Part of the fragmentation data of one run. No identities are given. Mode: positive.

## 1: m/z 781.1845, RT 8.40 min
781.1906:100 447.1143:3 446.1228:7 445.1173:4 431.0822:7 373.1045:8 372.0965:4 371.0988:7 356.0686:4 299.0585:3 285.0109:5 225.0381:6 223.0619:5 167.0517:5

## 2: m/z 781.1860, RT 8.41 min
781.1864:100 430.0861:4 429.0865:3 373.1017:9 372.0980:7 371.0979:17 357.0636:3 356.0706:4 355.0680:6 300.0658:7 299.0593:10 297.0817:5 226.0385:3 225.0522:3

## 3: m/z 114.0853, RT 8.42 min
114.0865:100 109.0072:25 108.0037:17 102.0046:12 100.0003:27 98.9987:57 89.9937:8 77.0379:7

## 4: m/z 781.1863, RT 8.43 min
781.1868:100 504.0977:5 447.1189:6 446.1281:5 431.0885:4 360.0269:6 356.0650:8 300.0671:10 299.0578:7 286.0152:5 266.9972:6 225.0629:7 223.0619:6 190.8960:7

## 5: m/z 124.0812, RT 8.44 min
124.0810:100 107.0538:3 106.0655:13

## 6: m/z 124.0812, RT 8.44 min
124.0812:100 108.0381:9 106.0672:14

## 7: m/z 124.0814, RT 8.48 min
124.0816:100 107.0563:6 106.0669:22 83.0524:6 80.0464:4

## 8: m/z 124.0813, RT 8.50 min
124.0807:100 106.0668:11

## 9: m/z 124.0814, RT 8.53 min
124.0807:100 106.0649:13 84.0486:6 83.0500:7

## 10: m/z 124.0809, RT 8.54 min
124.0804:100 107.0769:8 106.0650:20

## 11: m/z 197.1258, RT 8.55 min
197.1243:100 169.1256:7 155.9620:8 154.0656:5 153.1082:7 121.0956:8 111.1073:9 100.0669:8 98.0559:10 95.0819:7

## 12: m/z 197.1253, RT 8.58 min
197.1278:100 181.0867:8 163.0938:12 124.1091:13

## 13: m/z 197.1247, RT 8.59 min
197.1235:100 185.9636:7 169.1322:24 154.0648:7 153.0578:5 141.1301:6 123.0749:11 122.1021:5 113.0649:7 98.0530:10

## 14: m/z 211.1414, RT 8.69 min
211.1435:100 183.1476:12 169.0771:8 154.0582:20 152.1381:7 138.1086:15 107.0697:10 100.0691:15 98.0500:10 86.0923:46

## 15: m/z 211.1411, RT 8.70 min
211.1424:100 184.1168:7 183.1488:20 164.0636:4 154.0699:10 138.1195:7 136.1001:4 123.0718:4 114.0815:13 87.0917:4 86.0891:39

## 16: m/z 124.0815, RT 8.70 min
124.0815:100 107.0509:5 106.0667:16 83.0535:4

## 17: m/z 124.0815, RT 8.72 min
124.0802:100 106.0630:18 105.0624:5 104.0544:3 100.9360:5 83.0523:4 80.0389:2

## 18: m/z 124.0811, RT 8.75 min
124.0809:100 119.1161:6 106.0682:7 83.0551:10

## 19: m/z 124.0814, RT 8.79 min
124.0822:100 112.0345:5 106.0671:15 84.0536:6 83.0508:5 80.0413:4

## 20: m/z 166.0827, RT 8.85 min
166.0841:19 150.0990:8 149.0530:9 131.0419:5 124.0866:10 121.0795:14 120.0747:100 107.0426:7 103.0497:7 91.0460:5 80.0496:7

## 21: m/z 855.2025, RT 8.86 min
855.2048:100 447.1137:10 446.1157:7 445.1215:9 373.0901:8 372.0990:16 371.1003:27 357.0647:10 356.0722:9 355.0696:15 298.0821:6 285.0060:8 223.0618:7 149.0365:7

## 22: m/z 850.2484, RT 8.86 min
445.1227:22 429.0886:26 372.0990:23 371.0980:100 359.0263:35 356.0700:24 355.0699:45 300.0604:20 299.0598:86 297.0825:25 285.0086:46 281.0495:35 225.0418:44 223.0621:29

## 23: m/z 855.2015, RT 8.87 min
855.2060:100 685.4723:20 447.1116:19 446.1258:21 429.0914:17 372.0974:28 371.1021:16 357.0654:16 356.0659:27 355.0675:29 299.0639:29 297.0883:14 268.9801:13 223.0611:14

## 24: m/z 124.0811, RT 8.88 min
124.0819:100 106.0671:12 85.0209:5 83.0567:5

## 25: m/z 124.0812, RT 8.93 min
124.0806:100 112.0316:7 106.0647:4 104.0509:5 83.0500:4

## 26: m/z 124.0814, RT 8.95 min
124.0818:100 107.0730:4 106.0660:13

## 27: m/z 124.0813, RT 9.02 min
124.0819:100 106.0682:17

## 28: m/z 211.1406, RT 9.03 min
211.1395:100 169.1539:9 168.1622:13 166.1397:7 165.0491:11 154.0696:13 153.0610:10 145.0706:13 140.0647:8 135.1104:26 109.0608:8 98.0526:9 86.0927:19 86.0516:9

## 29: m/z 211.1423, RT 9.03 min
211.1416:100 183.1436:16 136.0398:5 127.0808:8 125.0612:6 114.0855:6 97.0602:5 95.0651:10 86.0887:15

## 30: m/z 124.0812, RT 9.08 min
124.0812:100 106.0678:12 105.0620:8 83.0517:3

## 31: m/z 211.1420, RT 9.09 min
211.1415:100 183.1461:15 138.1210:7 136.1345:7 136.0510:7 126.1245:5 123.0742:5 87.0950:8 86.0900:12

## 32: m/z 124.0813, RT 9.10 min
124.0807:100 122.0952:3 106.0655:12 105.0630:2 83.0478:8

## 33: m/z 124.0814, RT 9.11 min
124.0809:100 105.0633:4

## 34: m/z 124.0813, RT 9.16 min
124.0800:100 122.0860:6 106.0671:22 83.0484:8

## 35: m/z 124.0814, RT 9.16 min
124.0811:100 106.0677:10 83.0498:8 83.0367:6

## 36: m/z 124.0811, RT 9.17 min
124.0813:100 106.0652:4 105.0620:6 83.0545:4

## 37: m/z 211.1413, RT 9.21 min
211.1403:100 190.0789:7 185.0715:4 183.1493:7 151.1383:9 138.1276:8 114.0835:5 109.0915:7 98.0484:5 96.9949:6 86.0895:13 86.0514:5 76.0324:4

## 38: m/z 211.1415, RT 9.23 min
211.1409:100 185.1537:6 183.1438:10 165.0550:6 164.0648:5 154.0638:5 150.0569:6 138.1218:6 123.1095:4 99.0559:5 99.0390:6 98.0492:8 86.0880:13 86.0725:7

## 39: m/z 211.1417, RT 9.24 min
211.1402:100 184.1496:4 181.0109:5 169.0907:6 154.0641:7 152.0548:5 151.0338:5 138.1231:20 123.0631:5 121.0889:5 98.0522:12 96.0372:4 86.0872:13

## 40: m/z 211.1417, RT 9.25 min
211.1425:100 183.1519:9 154.0690:9 137.1135:8 136.1106:8 136.0704:8 122.1005:6 115.0821:8 114.0797:6 107.0790:5 98.0505:6 86.0869:10 84.0346:12 83.0792:9

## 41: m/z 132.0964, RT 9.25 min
132.0961:62 121.9571:8 97.0032:13 86.0897:100

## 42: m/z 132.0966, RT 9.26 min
132.0964:38 110.1792:4 108.5101:8 106.5090:8 99.5051:19 97.0038:12 86.0893:100

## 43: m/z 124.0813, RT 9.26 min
124.0823:100 106.0693:7 83.0517:3

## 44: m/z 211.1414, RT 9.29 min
211.1404:100 169.1273:7 154.0845:6 138.1224:8 136.1168:10 135.0955:6 123.1079:7 121.0974:5 114.0857:6 109.0929:6 98.0536:15 86.0886:12 84.0358:5 82.0195:6

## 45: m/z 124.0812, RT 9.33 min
124.0799:100 107.0532:6 106.0664:16 83.0538:4

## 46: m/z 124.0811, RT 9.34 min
124.0811:100 108.0566:2 106.0668:11 84.0498:3

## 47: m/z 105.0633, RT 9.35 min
105.0628:100 103.0419:9 81.0265:14 79.0466:15

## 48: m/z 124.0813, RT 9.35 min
124.0818:100 106.0657:3

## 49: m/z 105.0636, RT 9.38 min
105.0629:100 79.0463:11

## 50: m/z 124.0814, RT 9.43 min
124.0816:100 106.0684:2

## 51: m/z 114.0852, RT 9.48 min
114.0857:100 99.9976:7 97.0551:5 92.9396:3 79.0480:4

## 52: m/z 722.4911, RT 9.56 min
686.4396:30 685.4346:100 664.4548:23 663.4520:66 608.3869:7 607.3924:20 552.3517:7 551.3282:15 496.2672:18 495.2655:61 439.2061:20 383.1364:15 327.0802:23 251.0430:7

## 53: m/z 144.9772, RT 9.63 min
144.9763:16 131.9553:13 123.9603:8 121.9608:100

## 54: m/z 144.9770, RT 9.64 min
144.9784:15 131.9539:12 123.9593:30 121.9596:100

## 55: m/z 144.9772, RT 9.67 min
144.9780:17 133.9554:6 131.9555:11 123.9579:18 122.9622:6 121.9597:100

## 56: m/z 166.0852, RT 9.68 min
149.0826:4 135.0719:6 125.0754:5 124.0840:22 121.0791:6 120.0750:100 120.0440:9 107.0443:6 103.0463:13

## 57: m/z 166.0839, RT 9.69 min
166.0834:39 149.0601:5 139.1162:9 137.0952:8 125.9887:8 125.0685:6 124.0792:15 121.0734:4 120.0754:100 109.0597:6 103.0443:6 79.0453:5

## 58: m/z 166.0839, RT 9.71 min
150.0955:6 138.0980:6 125.0661:8 124.0805:30 121.0768:6 120.0740:100 107.0396:6 103.0400:6 80.9408:5 79.0453:6

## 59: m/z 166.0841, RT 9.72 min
166.0865:42 147.9994:5 139.1187:15 137.1034:18 126.1254:9 124.0816:45 121.0800:16 120.0741:100 83.0535:11

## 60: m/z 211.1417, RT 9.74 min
211.1412:100 199.1463:8 183.1536:14 168.0206:13 97.0919:11

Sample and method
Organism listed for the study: Homo sapiens
Instrument: maXis
This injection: setting: aerobic; medium: tryptic soy broth; material: culture supernatant; extract: SPE, 100% methanol elution; method: C18 reverse phase, positive ESI, maXis Impact HD; strain: Campylobacter upsaliensis JV21
Project: HMP cultures full set
Repository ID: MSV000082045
